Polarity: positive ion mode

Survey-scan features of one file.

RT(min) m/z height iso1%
3.39 581.107 4.3e1 -
3.39 114.096 1.7e1 -
3.40 599.109 4.4e1 -
3.40 552.224 3.2e1 -
3.41 158.960 8.2e1 -
3.41 111.021 2.3e1 -
3.42 158.000 3.4e1 -
3.42 556.200 2.0e1 -
3.42 341.122 3.2e1 -
3.44 444.183 2.9e1 34
3.47 693.023 6.2e1 -
3.47 197.075 3.0e1 -
3.48 186.953 2.4e1 -
3.48 179.071 1.7e1 -
3.49 279.126 4.1e1 -
3.49 111.021 2.5e1 -
3.49 375.201 1.7e1 -
3.50 130.968 4.8e1 -
3.50 130.009 1.5e1 -
3.51 341.122 1.7e1 -
3.51 112.020 1.4e1 -
3.53 457.080 5.1e1 -
3.54 130.012 1.9e1 -
3.55 127.076 5.8e1 -
3.55 743.138 5.0e1 -
3.55 530.225 1.4e1 -
3.56 117.093 6.3e1 -
3.58 102.021 1.4e1 -
3.59 295.109 6.6e1 -
3.59 293.106 6.1e1 -
3.59 147.047 1.6e1 -
3.59 437.147 3.2e1 -
3.59 619.060 1.9e1 -
3.60 607.552 4.9e1 -
3.60 597.091 3.6e1 -
3.60 604.087 2.4e1 -
3.63 130.160 3.0e1 -
3.66 727.147 8.3e1 -
3.66 565.108 2.5e1 -
3.67 444.187 5.0e1 -
3.67 130.971 4.6e1 -
3.68 452.137 6.0e1 -
3.68 141.962 3.4e1 -
3.70 147.045 5.5e1 -
3.70 128.954 4.7e1 -
3.70 158.003 3.3e1 -
3.70 111.024 2.4e1 -
3.70 743.135 4.9e1 -
3.71 773.149 2.7e1 -
3.71 617.228 1.5e1 -
3.72 437.176 6.8e1 -
3.72 743.144 5.5e1 -
3.72 113.968 5.4e1 -
3.72 655.132 2.3e1 -
3.73 111.023 2.6e1 -
3.73 606.246 2.1e1 -
3.75 747.752 1.6e1 -
3.75 130.970 4.5e1 -
3.76 263.122 1.7e1 -
3.77 452.141 8.0e1 -
3.77 245.180 5.7e1 19
3.79 607.559 6.5e1 120
3.79 680.013 5.4e1 -
3.80 597.101 7.3e1 -
3.80 635.019 5.1e1 -
3.80 1184.163 3.5e1 -
3.80 619.058 3.2e1 -
3.80 598.076 2.5e1 -
3.81 583.490 7.9e1 -
3.81 585.110 7.0e1 -
3.81 681.018 5.2e1 -
3.81 609.561 1.8e1 -
3.81 1218.124 1.7e1 -
3.82 338.531 3.5e1 43
3.82 177.054 2.8e1 -
3.84 158.001 2.1e1 -
3.84 102.020 1.5e1 -
3.85 186.956 1.9e1 -
3.86 634.012 7.0e1 -
3.86 635.029 5.5e1 -
3.86 158.006 2.8e1 -
3.86 619.048 3.4e1 -
3.87 600.059 4.5e1 -
3.87 207.132 4.3e1 -
3.87 432.244 2.2e1 -
3.88 592.073 4.5e1 -
3.88 593.069 3.1e1 -
3.88 1167.167 2.5e1 -
3.88 1711.307 2.3e1 -
3.89 1183.122 5.3e1 -
3.91 385.105 6.5e1 -
3.91 724.033 3.0e1 -
3.91 486.216 3.0e1 -
3.91 407.143 1.6e1 -
3.92 524.126 7.1e1 -
3.92 141.964 3.2e1 -
3.92 209.151 8.2e1 -
3.92 1221.191 6.7e1 -
3.93 609.108 8.3e1 -
3.93 633.087 6.9e1 -
